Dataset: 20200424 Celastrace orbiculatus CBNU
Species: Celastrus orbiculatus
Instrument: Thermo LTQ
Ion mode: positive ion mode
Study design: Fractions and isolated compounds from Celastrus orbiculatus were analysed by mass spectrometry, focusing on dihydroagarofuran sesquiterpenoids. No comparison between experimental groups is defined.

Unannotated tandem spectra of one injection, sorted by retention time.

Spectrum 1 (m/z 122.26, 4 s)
<pre>
78.87	161
80.83	159
93.92	21
94.90	24
100.92	99
101.88	999
103.80	14
104.90	205
105.82	10
109.78	124
110.67	299
</pre>

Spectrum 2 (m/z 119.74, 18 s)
<pre>
68.88	34
75.78	10
78.83	999
90.92	36
98.54	188
99.35	32
100.88	39
101.86	26
107.52	144
108.38	57
109.88	23
116.53	14
</pre>

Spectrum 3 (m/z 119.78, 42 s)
<pre>
68.80	19
78.83	999
84.86	10
90.88	50
91.94	15
98.69	224
99.44	42
100.92	51
101.86	46
102.93	11
107.50	139
108.33	62
110.25	30
117.03	12
</pre>

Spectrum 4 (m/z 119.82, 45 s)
<pre>
68.92	10
78.81	999
90.88	56
98.73	157
99.41	48
100.96	24
101.86	36
107.65	112
108.44	27
110.28	27
119.55	28
</pre>

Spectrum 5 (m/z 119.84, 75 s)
<pre>
73.85	52
78.82	768
90.91	22
98.92	999
101.05	10
101.85	75
102.83	13
107.80	248
110.73	54
</pre>

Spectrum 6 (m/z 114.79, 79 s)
<pre>
54.91	19
56.75	16
57.89	25
67.93	18
68.86	117
69.93	24
70.95	65
71.89	150
72.79	104
73.93	36
78.89	61
79.83	14
82.76	178
84.85	28
85.89	359
86.84	88
93.58	111
94.34	257
95.83	172
96.94	999
97.98	39
102.64	97
103.38	207
104.95	45
105.88	50
</pre>

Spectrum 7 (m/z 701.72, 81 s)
<pre>
457.40	15
591.65	13
657.67	18
658.68	15
683.62	106
684.68	84
701.64	999
</pre>

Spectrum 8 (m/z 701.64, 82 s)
<pre>
457.46	18
591.66	11
592.60	7
657.65	25
658.67	13
683.64	111
684.73	63
701.63	999
</pre>

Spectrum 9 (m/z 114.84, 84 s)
<pre>
56.94	24
57.87	25
58.81	12
68.84	95
69.94	25
70.88	88
71.91	126
72.84	85
73.77	283
81.93	13
82.89	323
84.88	10
85.76	43
86.87	78
93.51	45
94.44	144
95.89	92
96.82	999
97.96	30
102.02	57
102.73	46
103.44	56
105.03	15
105.97	29
114.86	29
</pre>

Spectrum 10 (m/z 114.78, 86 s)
<pre>
54.88	10
56.79	32
57.84	26
68.87	107
70.92	69
71.89	206
72.79	112
73.89	120
78.78	22
82.80	159
84.97	19
85.96	50
86.91	68
93.34	94
94.34	166
95.98	140
96.88	999
97.85	25
98.45	16
102.34	114
103.33	99
105.91	16
</pre>

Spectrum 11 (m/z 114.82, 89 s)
<pre>
54.81	32
56.90	15
57.85	11
68.92	122
70.97	58
71.91	135
72.89	93
73.84	119
78.99	22
82.86	161
84.87	10
85.84	24
86.94	67
93.61	47
94.39	143
95.93	108
96.91	999
97.89	40
102.36	81
103.30	73
</pre>

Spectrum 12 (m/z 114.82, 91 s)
<pre>
54.77	17
56.88	28
58.88	13
68.84	94
70.87	108
71.88	157
72.82	124
73.84	87
78.90	14
81.78	11
82.89	201
85.82	37
86.80	67
92.56	10
93.50	29
94.36	111
95.93	122
96.90	999
97.89	37
102.16	68
103.18	73
105.71	24
111.90	13
</pre>

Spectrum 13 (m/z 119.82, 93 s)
<pre>
78.80	999
90.98	27
91.94	11
98.83	273
99.45	50
100.89	21
101.90	25
103.09	21
107.65	218
108.41	56
</pre>

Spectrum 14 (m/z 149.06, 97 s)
<pre>
58.84	51
72.90	970
90.82	13
106.85	21
116.84	727
120.96	72
127.77	17
128.47	18
130.90	999
131.99	14
134.82	16
137.37	12
</pre>

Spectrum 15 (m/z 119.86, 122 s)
<pre>
78.82	999
90.89	35
98.93	211
101.77	63
107.71	103
108.40	53
</pre>

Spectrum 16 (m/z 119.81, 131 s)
<pre>
78.78	999
90.90	33
98.77	218
99.44	36
100.87	14
101.88	53
107.55	159
108.40	39
110.43	30
116.98	12
</pre>

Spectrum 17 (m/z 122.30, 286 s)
<pre>
78.82	165
80.76	166
93.95	11
94.92	34
101.09	120
101.88	999
103.79	26
104.83	188
109.96	160
110.77	198
122.01	18
</pre>

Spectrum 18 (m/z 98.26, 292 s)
<pre>
88.78	133
89.39	872
98.23	999
</pre>

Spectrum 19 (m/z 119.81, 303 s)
<pre>
78.84	999
90.83	55
91.93	24
98.71	344
99.42	42
100.91	17
101.86	45
107.59	116
108.37	72
110.26	21
116.73	17
</pre>

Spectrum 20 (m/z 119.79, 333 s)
<pre>
68.88	14
78.87	999
90.93	63
91.94	15
98.69	193
99.39	61
100.86	29
101.82	35
102.84	13
107.59	106
108.34	47
109.80	14
110.46	28
116.23	11
</pre>

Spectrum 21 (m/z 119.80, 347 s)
<pre>
78.77	999
90.89	37
98.76	139
99.45	29
100.89	15
101.79	16
108.01	111
110.12	11
116.93	12
119.89	12
</pre>

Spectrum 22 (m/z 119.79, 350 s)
<pre>
68.93	17
78.85	999
90.88	43
91.95	10
98.77	174
99.41	65
101.92	22
102.79	12
107.67	141
108.43	43
110.35	30
</pre>

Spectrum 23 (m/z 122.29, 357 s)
<pre>
78.89	109
80.24	11
80.85	84
94.85	21
101.01	87
101.92	999
104.89	107
109.84	67
110.66	211
122.15	15
</pre>

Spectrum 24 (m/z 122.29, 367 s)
<pre>
78.89	147
80.75	128
93.92	12
94.85	18
101.79	999
103.80	19
104.81	185
110.16	128
110.82	153
122.09	18
</pre>

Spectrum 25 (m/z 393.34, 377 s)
<pre>
148.95	12
149.89	6
235.24	6
248.25	10
249.21	47
250.85	6
264.26	41
265.58	15
266.19	325
267.33	46
281.37	15
282.28	6
292.17	115
293.27	25
298.92	7
304.10	10
308.88	10
314.90	17
315.98	15
332.31	178
333.44	16
336.72	8
346.92	11
348.29	10
352.27	111
358.31	33
359.40	14
361.29	19
368.85	8
369.78	18
372.33	7
372.98	6
375.31	453
376.29	275
377.42	52
393.35	999
</pre>

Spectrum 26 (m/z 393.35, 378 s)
<pre>
205.08	70
249.21	64
266.46	215
292.12	55
332.44	88
375.41	367
376.51	45
393.31	999
</pre>

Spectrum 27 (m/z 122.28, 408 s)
<pre>
78.83	131
80.79	140
93.93	13
100.89	45
101.91	999
104.91	147
109.98	106
110.68	208
</pre>

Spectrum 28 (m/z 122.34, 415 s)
<pre>
78.87	85
80.74	96
94.88	14
101.87	999
104.81	119
110.17	122
110.81	148
122.06	10
</pre>

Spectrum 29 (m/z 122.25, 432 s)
<pre>
78.81	166
79.87	10
80.82	188
94.91	29
100.99	122
101.89	999
103.83	14
104.89	183
106.00	10
110.00	206
110.81	190
</pre>

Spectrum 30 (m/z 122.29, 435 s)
<pre>
78.81	113
80.84	121
94.91	13
101.85	999
104.83	133
109.98	97
110.66	186
122.11	18
</pre>

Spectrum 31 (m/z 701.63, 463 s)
<pre>
457.49	12
591.61	13
592.66	7
657.63	22
658.66	16
683.67	118
684.65	112
701.64	999
</pre>

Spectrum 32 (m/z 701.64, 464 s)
<pre>
457.43	15
591.63	15
657.56	16
658.73	9
683.64	100
684.66	52
701.65	999
</pre>

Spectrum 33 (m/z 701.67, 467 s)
<pre>
457.43	16
458.46	6
591.63	14
592.68	8
657.65	22
658.80	18
683.63	111
684.72	96
699.76	6
701.66	999
</pre>

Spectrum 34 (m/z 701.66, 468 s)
<pre>
457.49	10
591.61	11
592.70	6
657.75	23
658.79	12
683.60	118
684.64	58
701.64	999
</pre>

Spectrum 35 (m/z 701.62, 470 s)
<pre>
457.53	18
458.52	6
493.58	6
591.60	17
592.56	12
657.66	20
658.76	22
683.65	113
684.72	103
701.62	999
</pre>

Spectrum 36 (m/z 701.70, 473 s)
<pre>
457.47	13
493.55	6
591.61	15
592.61	9
657.71	26
658.77	19
683.61	113
684.62	95
701.62	999
</pre>

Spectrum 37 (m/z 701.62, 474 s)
<pre>
457.37	11
591.66	19
657.67	17
658.69	8
683.63	116
684.66	47
701.64	999
</pre>

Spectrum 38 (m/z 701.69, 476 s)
<pre>
457.45	14
458.49	8
591.62	16
592.69	8
657.65	21
658.71	13
683.64	102
684.73	95
701.67	999
</pre>

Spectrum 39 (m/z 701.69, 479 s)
<pre>
457.52	16
458.50	7
591.66	19
592.65	9
657.69	19
658.67	19
683.64	113
684.64	86
701.64	999
</pre>

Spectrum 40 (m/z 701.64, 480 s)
<pre>
457.51	16
574.62	6
591.65	13
657.66	17
658.67	10
683.63	104
684.70	48
701.65	999
</pre>
